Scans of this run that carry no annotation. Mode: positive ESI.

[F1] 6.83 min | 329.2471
mz,intensity
95.0860,19
107.0856,7
111.0809,36
121.1013,8
135.1168,7
145.1008,7
147.1168,23
159.1165,15
161.1326,17
173.1329,35
185.1330,7
217.1583,7
267.2086,7
269.2263,97
287.2366,36
293.2250,34
311.2368,100
329.2477,18

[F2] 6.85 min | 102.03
mz,intensity
79.0185,100
88.0239,44
90.0015,10
91.0012,6
99.0064,5

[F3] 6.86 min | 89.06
mz,intensity
77.9994,30
87.0047,100

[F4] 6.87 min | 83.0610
mz,intensity
80.0352,5
83.0610,100

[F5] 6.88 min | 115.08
mz,intensity
79.0550,6
97.0653,100
97.1014,4

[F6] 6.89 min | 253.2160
mz,intensity
79.0548,6
81.0706,67
83.0861,24
95.0862,100
97.1017,11
109.1017,65
109.9442,6
121.1012,8
123.1170,26
133.1014,13
135.1165,10
141.0539,11
147.1171,13
197.1179,14
207.2104,11
212.7845,7
217.1945,22
235.2064,12

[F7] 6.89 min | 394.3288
mz,intensity
149.0232,3
150.0266,9
151.0287,11
152.0312,2
187.0870,10
394.3290,100

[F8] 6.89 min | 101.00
mz,intensity
83.0498,100
89.0026,82
90.0014,5
98.0076,23
101.0036,5

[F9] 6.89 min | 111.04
mz,intensity
78.9995,5
87.0046,5
88.0048,100
97.0100,35

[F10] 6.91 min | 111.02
mz,intensity
87.0046,4
88.0049,100
97.0101,32

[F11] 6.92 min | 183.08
mz,intensity
105.0340,100
113.9641,40
131.9745,7
141.9587,12
155.9747,7
159.9693,6
183.0806,34

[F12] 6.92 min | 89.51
mz,intensity
75.4968,6
77.9995,24
87.0047,100

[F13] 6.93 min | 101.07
mz,intensity
83.0498,100
89.0026,62
90.0014,16
98.0078,16
101.0715,49

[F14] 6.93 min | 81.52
mz,intensity
79.0186,71
79.0550,100

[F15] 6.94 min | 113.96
mz,intensity
79.0550,5
90.9483,100
91.0580,6
96.0813,5
108.9587,5

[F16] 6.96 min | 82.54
mz,intensity
80.0352,100

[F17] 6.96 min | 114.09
mz,intensity
79.0549,4
90.9482,65
91.0012,4
91.0581,3
108.9585,6
114.0917,100

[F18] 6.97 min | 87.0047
mz,intensity
85.0077,17
87.0048,100

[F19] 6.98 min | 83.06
mz,intensity
80.0353,3
83.0610,100

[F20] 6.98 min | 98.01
mz,intensity
77.9995,17
87.0047,100
90.9483,10
96.0101,7

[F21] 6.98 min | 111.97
mz,intensity
88.0049,8
88.9530,10
89.0026,100
98.0077,27

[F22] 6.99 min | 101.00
mz,intensity
83.0498,100
89.0026,75
90.0015,5
98.0079,25

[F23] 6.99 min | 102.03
mz,intensity
79.0185,100
84.0535,9
88.0237,12
90.0015,22

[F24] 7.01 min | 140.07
mz,intensity
88.9533,1
111.9687,12
114.0894,2
116.9728,23
129.9795,1
140.0684,100

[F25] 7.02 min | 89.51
mz,intensity
75.4968,5
77.9995,29
87.0047,100

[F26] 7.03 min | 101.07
mz,intensity
83.0498,100
89.0025,35
90.0015,19
98.0079,15
99.0070,5
101.0715,43

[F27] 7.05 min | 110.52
mz,intensity
77.9994,28
78.9995,4
85.0075,4
87.0047,100
88.0048,71
96.0098,6
97.0101,29

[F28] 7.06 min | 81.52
mz,intensity
79.0140,10
79.0185,73
79.0549,100

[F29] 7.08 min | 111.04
mz,intensity
88.0048,100
97.0100,31

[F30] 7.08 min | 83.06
mz,intensity
75.4965,3
80.0352,3
83.0610,100

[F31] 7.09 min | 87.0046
mz,intensity
77.9994,21
85.0075,73
87.0046,100

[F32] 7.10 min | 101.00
mz,intensity
79.9973,5
83.0498,100
89.0026,93
90.0013,11
98.0079,27

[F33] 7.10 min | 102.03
mz,intensity
79.0185,100
84.0532,8
88.0237,41
90.0014,37

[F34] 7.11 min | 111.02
mz,intensity
78.9994,4
88.0048,100
97.0100,36

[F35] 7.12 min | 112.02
mz,intensity
88.0053,5
88.9531,6
89.0025,100
98.0077,39

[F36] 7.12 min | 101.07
mz,intensity
83.0497,100
84.0893,6
89.0026,35
90.0014,28
98.0078,8
101.0715,56

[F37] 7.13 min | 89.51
mz,intensity
75.4967,6
77.9994,27
87.0046,100

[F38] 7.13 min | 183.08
mz,intensity
105.0340,100
113.9641,46
131.9745,8
141.9588,16
155.9749,9
159.9692,8
183.0806,33

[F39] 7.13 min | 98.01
mz,intensity
77.9995,24
87.0047,100
90.9482,12

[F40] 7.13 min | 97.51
mz,intensity
77.0019,12
79.0549,7
86.0070,100
90.9482,6

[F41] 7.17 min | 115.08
mz,intensity
90.9482,5
91.9490,5
97.0653,100

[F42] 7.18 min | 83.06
mz,intensity
78.5437,3
83.0610,100

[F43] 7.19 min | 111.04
mz,intensity
78.9995,4
88.0048,100
97.0100,35

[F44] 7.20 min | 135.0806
mz,intensity
79.0549,32
88.9793,6
91.0545,9
93.0705,23
95.0497,14
95.8715,5
107.0496,53
107.0859,100
107.9268,5
135.0808,77

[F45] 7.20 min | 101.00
mz,intensity
83.0498,100
89.0026,99
90.0012,11
98.0078,28
101.0036,6

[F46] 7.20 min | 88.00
mz,intensity
77.0018,16
86.0071,100

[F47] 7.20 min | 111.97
mz,intensity
88.0048,7
88.9529,7
89.0026,100
98.0078,34

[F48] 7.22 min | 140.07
mz,intensity
98.9621,2
102.9836,1
111.9688,15
114.0890,2
116.9724,34
120.9060,1
129.9792,2
140.0684,100

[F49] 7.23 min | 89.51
mz,intensity
75.4967,6
77.9994,30
87.0046,100

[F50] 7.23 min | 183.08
mz,intensity
105.0340,100
113.9641,39
131.9743,7
141.9589,14
155.9747,9
159.9691,8
177.9568,5
183.0806,34

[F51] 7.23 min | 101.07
mz,intensity
83.0499,100
89.0027,42
90.0015,13
98.0079,20
101.0715,60

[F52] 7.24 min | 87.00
mz,intensity
87.0047,10
87.0446,100
87.0559,39
87.0922,8

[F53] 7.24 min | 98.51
mz,intensity
77.9993,14
81.0706,9
87.0047,100
90.9484,8
96.0099,10

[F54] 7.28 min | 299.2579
mz,intensity
81.0704,52
83.0861,69
85.1017,24
95.0860,76
97.1016,100
99.0808,66
109.1015,54
111.1171,49
113.0965,25
121.1016,31
123.1171,31
127.1121,14
133.1015,25
135.1166,25
147.1168,29
149.1326,30
163.1477,13
175.1477,13

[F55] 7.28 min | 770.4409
mz,intensity
105.0339,100
135.1169,10
359.2006,14
377.2109,52

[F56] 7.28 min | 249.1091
mz,intensity
105.0339,93
150.0677,6
161.0962,25
226.0930,41
235.0984,100

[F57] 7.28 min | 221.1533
mz,intensity
81.0704,9
83.0862,20
95.0861,11
107.0858,27
109.1016,43
111.0809,72
119.0862,9
121.0651,25
133.1011,21
137.0965,69
151.1119,9
153.0909,27
163.1118,12
165.0911,53
175.1482,61
193.1588,100
203.1435,9
221.1535,49

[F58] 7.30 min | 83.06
mz,intensity
75.4968,3
83.0610,100

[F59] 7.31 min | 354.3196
mz,intensity
75.0268,47
77.0061,54
79.0216,39
93.0372,52
95.0164,86
97.1018,11
99.0628,11
107.0527,18
111.1170,5
113.0781,5
117.0733,90
121.0680,6
131.0889,100
135.0837,16
147.0834,20
149.0999,6
313.2926,23
331.3029,16

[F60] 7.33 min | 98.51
mz,intensity
77.9994,20
81.0704,6
87.0047,100
90.9483,8
96.0098,8

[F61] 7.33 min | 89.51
mz,intensity
75.4967,7
77.9994,25
87.0046,100

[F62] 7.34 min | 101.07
mz,intensity
83.0498,100
89.0025,62
90.0013,17
98.0078,17
101.0715,49

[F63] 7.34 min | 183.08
mz,intensity
105.0339,100
113.9641,48
131.9746,10
141.9588,18
155.9750,8
159.9691,10
177.9564,4
183.0806,30

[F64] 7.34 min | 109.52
mz,intensity
77.9994,25
86.0070,5
87.0046,100
96.0098,7

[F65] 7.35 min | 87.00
mz,intensity
85.0075,100

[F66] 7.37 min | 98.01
mz,intensity
77.9993,15
87.0046,100
90.9484,10
96.0098,10

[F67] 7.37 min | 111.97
mz,intensity
79.9974,6
88.0048,8
88.9529,5
89.0025,100
98.0077,37

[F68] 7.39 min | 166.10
mz,intensity
84.0450,4
115.9645,34
124.0872,100
125.0710,11
138.0809,16
142.9671,11
166.0975,49

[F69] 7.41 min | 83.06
mz,intensity
80.0351,3
83.0610,100

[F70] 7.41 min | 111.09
mz,intensity
78.9995,5
88.0048,100
97.0100,34

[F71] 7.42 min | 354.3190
mz,intensity
75.0268,41
77.0061,52
79.0217,39
93.0372,48
95.0164,89
99.0632,12
107.0526,15
111.1173,6
117.0733,92
121.0682,11
131.0888,100
135.0836,20
145.1048,19
147.0840,26
149.0993,6
295.2809,5
313.2926,18
331.3040,13

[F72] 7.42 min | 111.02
mz,intensity
78.9995,5
88.0048,100
97.0100,32

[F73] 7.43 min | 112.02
mz,intensity
88.0048,6
88.9529,4
89.0025,100
98.0078,34

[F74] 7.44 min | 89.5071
mz,intensity
75.4967,7
77.9994,27
87.0046,100

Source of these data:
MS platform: Q Exactive
Preparation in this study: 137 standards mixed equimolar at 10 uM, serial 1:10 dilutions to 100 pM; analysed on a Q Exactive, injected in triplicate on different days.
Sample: dose: 1 uM; run type: standard; method: Q Exactive; material: mixture of 137 standard compounds
Study: 137 Standarts QE No Background
Tags: Calibration Curve, 137 Standards
MassIVE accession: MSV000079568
